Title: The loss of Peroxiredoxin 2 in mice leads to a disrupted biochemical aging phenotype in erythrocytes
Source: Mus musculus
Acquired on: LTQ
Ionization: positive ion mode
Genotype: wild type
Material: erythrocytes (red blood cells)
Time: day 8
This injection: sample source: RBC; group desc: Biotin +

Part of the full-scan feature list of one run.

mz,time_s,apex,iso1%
663.2,288,1.0e5,-
671.0,288,1.0e5,-
659.8,288,7.6e4,-
682.2,288,5.0e5,-
673.5,288,4.2e5,-
571.6,288,4.0e5,56
683.2,288,3.7e5,43
675.4,288,2.5e5,-
678.8,288,1.9e5,-
848.3,288,1.5e5,74
672.0,288,1.2e5,-
839.7,288,1.0e5,26
668.6,288,8.2e4,-
691.1,288,3.8e5,-
578.9,288,3.5e5,-
692.0,288,3.4e5,48
579.8,288,3.4e5,-
587.0,288,2.6e5,59
859.4,288,1.6e5,-
575.9,288,1.3e5,-
244.2,288,1.2e5,-
680.9,288,1.1e5,-
677.2,288,1.1e5,-
581.4,288,1.0e5,-
574.2,288,9.2e4,-
568.8,288,8.7e4,-
699.4,288,8.2e4,-
616.2,289,2.3e6,39
708.7,289,5.1e5,-
699.9,289,4.4e5,-
587.3,289,4.1e5,38
700.8,289,3.3e5,-
586.3,289,3.2e5,-
696.4,289,2.6e5,27
595.2,289,2.5e5,40
614.3,289,2.0e5,-
860.5,289,1.6e5,-
689.5,289,1.4e5,-
583.4,289,1.4e5,-
871.5,289,1.3e5,59
256.0,289,1.3e5,21
686.1,289,1.2e5,-
876.8,289,8.0e4,45
585.1,289,7.7e4,-
717.6,289,6.6e5,-
593.6,289,5.3e5,-
709.6,289,4.1e5,50
714.5,289,1.6e5,-
590.8,289,1.6e5,55
881.1,289,1.4e5,-
705.1,289,1.3e5,-
584.0,289,1.2e5,-
722.5,289,1.1e5,71
695.1,289,1.1e5,-
704.0,289,1.1e5,-
712.4,289,9.7e4,-
882.5,289,8.2e4,73
702.6,289,7.9e4,-
608.2,290,4.8e5,-
600.9,290,4.8e5,-
726.3,290,4.5e5,-
609.3,290,4.4e5,49
727.2,290,4.0e5,54
735.1,290,4.0e5,-
736.0,290,3.3e5,-
602.1,290,3.1e5,26
731.8,290,2.5e5,47
719.4,290,2.2e5,-
612.9,290,2.0e5,-
714.0,290,1.4e5,66
715.9,290,1.2e5,-
904.7,290,9.9e4,54
448.1,290,9.6e4,25
741.0,290,7.6e4,-
592.5,290,7.3e4,-
743.9,290,5.1e5,64
623.0,290,4.2e5,-
623.8,290,3.8e5,54
737.1,290,3.2e5,24
749.2,290,2.1e5,28
620.3,290,1.9e5,58
914.2,290,1.3e5,-
717.1,290,1.3e5,-
619.0,290,9.5e4,-
730.3,290,7.4e4,-
741.6,290,7.2e4,-
630.3,290,5.0e5,-
631.2,290,3.6e5,-
761.5,290,3.6e5,-
752.8,290,3.2e5,-
638.4,290,3.2e5,-
754.6,290,3.1e5,-
639.3,290,2.5e5,37
763.4,290,2.0e5,-
626.2,290,1.6e5,-
758.1,290,1.6e5,-
634.6,290,1.2e5,-
621.0,290,1.1e5,-
622.1,290,1.1e5,-
937.5,290,9.9e4,53
613.6,290,9.2e4,-
634.0,290,8.7e4,-
549.7,290,8.5e4,-
228.2,290,8.0e4,-
936.3,290,7.6e4,-
652.4,291,4.5e5,-
645.0,291,3.7e5,-
653.1,291,3.1e5,-
771.2,291,2.9e5,-
645.8,291,2.9e5,-
770.3,291,2.8e5,-
646.6,291,2.7e5,-
779.1,291,2.4e5,-
781.3,291,1.6e5,39
568.8,291,1.2e5,-
640.8,291,1.1e5,-
958.3,291,9.9e4,-
636.3,291,9.9e4,-
629.1,291,9.6e4,-
766.8,291,9.1e4,-
775.7,291,8.9e4,69
644.0,291,8.6e4,-
643.0,291,8.3e4,-
556.3,291,7.7e4,-
659.6,291,3.3e5,-
660.4,291,2.7e5,50
653.9,291,2.4e5,-
796.7,291,2.2e5,66
788.0,291,2.2e5,71
656.9,291,2.0e5,-
649.4,291,1.6e5,53
575.2,291,1.3e5,-
664.1,291,1.3e5,-
561.8,291,1.2e5,-
793.4,291,1.1e5,-
784.4,291,1.0e5,-
658.4,291,9.1e4,-
648.1,291,8.6e4,-
578.5,291,8.2e4,-
582.2,291,7.9e4,-
565.6,291,7.2e4,-
667.4,292,3.9e5,41
675.3,292,2.5e5,49
674.4,292,2.5e5,-
681.8,292,2.2e5,62
580.7,292,1.9e5,-
805.3,292,1.7e5,-
689.8,292,1.7e5,-
593.3,292,1.6e5,-
814.3,292,1.4e5,-
815.3,292,1.4e5,-
807.5,292,1.2e5,-
678.8,292,1.1e5,-
672.9,292,1.0e5,-
811.1,292,9.5e4,-
677.5,292,8.5e4,-
663.2,292,8.0e4,-
569.6,292,7.1e4,-
599.9,292,3.0e5,-
689.2,292,3.0e5,-
704.4,292,2.4e5,34
605.7,292,2.1e5,-
703.6,292,2.1e5,-
612.1,292,1.9e5,-
696.3,292,1.7e5,-
849.5,292,1.1e5,-
290.3,292,1.1e5,-
840.8,292,1.1e5,75
823.1,292,1.0e5,-
831.9,292,9.7e4,-
590.6,292,9.7e4,-
594.8,292,9.5e4,-
725.7,292,8.6e4,-
698.2,292,7.7e4,-
693.5,292,7.4e4,-
599.4,292,1.3e5,-
719.0,292,1.2e5,61
718.2,292,9.7e4,-
727.6,292,7.4e4,-
186.2,293,5.4e5,17
418.2,294,1.1e5,-
403.9,294,8.9e4,25
394.4,294,7.2e4,-
225.2,295,1.2e5,-
344.3,296,1.4e5,-
288.3,296,1.3e5,30
542.2,296,7.6e4,41
377.3,297,8.4e4,33
403.0,297,7.1e4,-
346.9,298,2.0e5,37
346.0,298,1.1e5,-
248.0,302,2.3e5,17
332.3,302,1.0e5,-
231.2,302,8.0e4,-
292.1,303,2.8e5,18
297.2,303,1.5e5,25
300.1,303,3.1e5,23
269.2,304,1.7e5,-
264.0,304,1.4e5,21
263.3,304,7.3e4,-
232.0,304,3.2e5,17
215.2,304,1.2e5,-
302.3,305,4.0e5,26
254.0,305,1.5e5,-
291.2,305,1.0e5,-
424.4,305,9.4e4,-
217.1,305,7.1e4,-
431.9,306,3.8e6,25
437.2,306,7.5e5,26
474.0,306,2.9e5,30
850.9,306,1.6e5,-
446.1,306,1.2e5,39
431.3,306,2.6e5,-
394.5,306,8.4e4,-
400.3,306,9.1e5,30
239.2,306,8.8e4,-
330.1,307,8.5e4,-
417.1,307,4.6e5,-
426.4,307,3.6e5,29
416.0,307,2.3e5,-
422.2,307,1.4e5,-
415.3,307,1.3e5,-
423.3,307,1.1e5,-
421.2,307,1.0e5,-
435.1,308,7.3e4,-
430.4,308,1.0e5,-
262.0,308,2.9e6,18
245.0,308,1.2e6,-
267.2,308,8.3e5,16
261.4,308,3.2e5,-
362.1,309,1.0e5,-
216.1,309,1.0e5,-
367.3,309,8.9e4,-
428.4,309,4.1e5,35
387.2,309,1.0e5,31
420.1,309,9.9e4,-
409.2,309,7.8e4,-
435.7,309,7.5e4,-
283.2,310,1.3e6,17
277.1,310,6.0e5,-
228.4,310,3.5e5,-
700.8,310,9.9e4,38
260.1,310,9.4e4,-
542.4,310,8.0e4,-
319.2,310,7.1e4,-
246.0,310,4.5e6,14
277.9,310,3.0e6,13
229.1,310,1.6e6,13
251.2,310,3.8e5,17
762.3,310,2.9e5,27
398.1,311,9.3e4,-
354.2,311,1.3e7,18
359.3,311,5.0e6,16
336.9,311,4.9e5,26
732.4,311,1.4e5,11
336.2,311,1.3e5,-
375.3,311,9.5e4,26
346.3,312,2.0e6,38
384.2,312,2.0e5,-
389.3,312,1.7e5,-
382.3,312,8.6e4,-
324.3,312,2.7e7,21
323.6,312,4.1e6,-
647.1,312,2.0e6,46
669.3,312,1.5e6,43
646.3,312,8.2e5,-
377.4,312,4.6e5,-
668.5,312,4.1e5,-
378.3,312,2.1e5,-
836.4,312,1.5e5,-
667.4,312,1.5e5,-
764.2,312,1.2e5,-
645.2,312,1.0e5,-
322.5,312,4.0e5,-
345.4,312,2.4e5,-
792.3,312,1.5e5,-
321.3,312,8.8e4,-
739.6,312,8.0e4,29
746.3,313,9.0e5,45
382.9,313,2.4e5,-
777.8,313,1.4e5,61
276.1,313,1.0e5,-
320.2,313,7.7e4,-
426.2,314,9.1e4,-
367.3,314,1.6e5,-
297.3,314,1.5e5,-
760.3,314,1.0e5,49
292.0,314,9.6e4,-
260.1,315,2.8e5,21
291.7,315,1.1e5,-
243.2,315,1.0e5,-
258.1,315,9.2e4,-
362.1,315,8.2e4,-
423.1,316,3.1e5,29
445.4,316,1.3e5,34
774.3,316,1.2e5,37
272.1,316,1.0e5,-
439.3,316,9.5e4,-
434.7,316,1.8e5,-
329.9,317,8.7e5,19
859.0,317,4.3e5,62
335.2,317,2.3e5,-
322.3,317,2.3e5,-
313.1,317,2.2e5,27
863.0,317,1.9e5,68
752.6,317,1.9e5,-
372.0,317,1.8e5,27
857.3,317,9.9e4,-
746.8,317,9.3e4,-
336.4,317,9.1e4,-
422.4,317,1.1e5,-
747.6,317,9.8e4,-
852.0,317,8.1e4,-
419.1,318,1.3e6,28
858.4,318,3.0e5,-
436.0,318,2.6e5,-
853.3,318,2.5e5,69
477.9,318,2.4e5,28
279.0,318,8.0e5,18
441.3,318,3.7e5,31
718.8,318,1.8e5,48
301.2,318,1.7e5,-
338.0,318,1.6e5,22
713.3,318,7.8e4,-
435.5,318,3.3e5,38
376.1,318,1.2e5,-
274.1,319,5.4e5,16
853.8,319,2.2e5,-
257.2,319,2.0e5,-
399.2,319,1.9e5,-
311.3,319,1.8e5,27
386.2,319,1.3e5,-
421.2,319,1.1e5,-
728.6,319,1.1e5,61
835.0,319,1.1e5,-
450.1,319,9.6e4,-
258.2,319,7.4e4,-
273.4,319,1.5e5,-
434.3,319,1.1e5,-
381.3,321,1.3e5,-
756.4,321,8.5e4,28
750.3,321,8.5e4,-
292.1,321,7.6e4,-
400.1,321,6.9e5,39
405.3,321,2.2e5,32
290.1,321,2.3e5,26
768.4,321,1.3e5,-
396.2,322,9.6e5,23
300.2,322,7.7e4,-
785.6,322,7.3e4,-
380.1,322,1.9e5,-
550.7,322,1.6e5,48
344.1,322,1.1e5,-
379.4,322,7.4e4,-
304.1,323,3.0e5,20
302.1,323,1.2e5,-
385.3,323,1.0e5,-
288.1,323,9.8e4,-
520.1,323,4.8e5,28
102.2,323,3.2e5,-
525.3,323,2.2e5,-
413.3,324,7.2e4,-
214.3,324,2.6e5,17
782.4,324,1.1e5,51
348.1,324,8.7e4,-
472.1,325,5.8e5,29
477.4,325,2.4e5,-
380.2,325,2.1e5,-
400.1,325,1.4e5,-
526.2,326,1.3e6,32
548.3,326,1.9e5,38
444.2,326,1.0e5,-
568.3,326,9.4e4,-
470.2,326,2.4e5,36
544.3,326,2.3e5,34
566.4,326,8.5e4,36
502.1,326,2.1e6,29
524.3,326,2.9e5,-
438.3,326,9.5e4,-
456.1,326,8.7e4,44
410.3,326,8.6e4,-
460.3,326,8.3e4,-
363.0,326,7.3e4,-
520.3,327,4.7e5,25
542.3,327,1.7e5,37
426.0,327,4.4e5,40
478.1,327,2.4e5,31
431.3,327,1.3e5,-
766.4,327,8.2e4,-
727.5,327,7.3e4,47
772.5,327,7.1e4,62
678.4,328,1.0e5,-
130.2,328,9.0e4,-
424.0,328,8.3e4,-
414.1,328,8.5e5,26
458.2,328,6.0e5,31
382.2,328,3.0e5,30
463.4,328,2.9e5,-
546.3,328,2.3e5,34
590.3,328,1.8e5,43
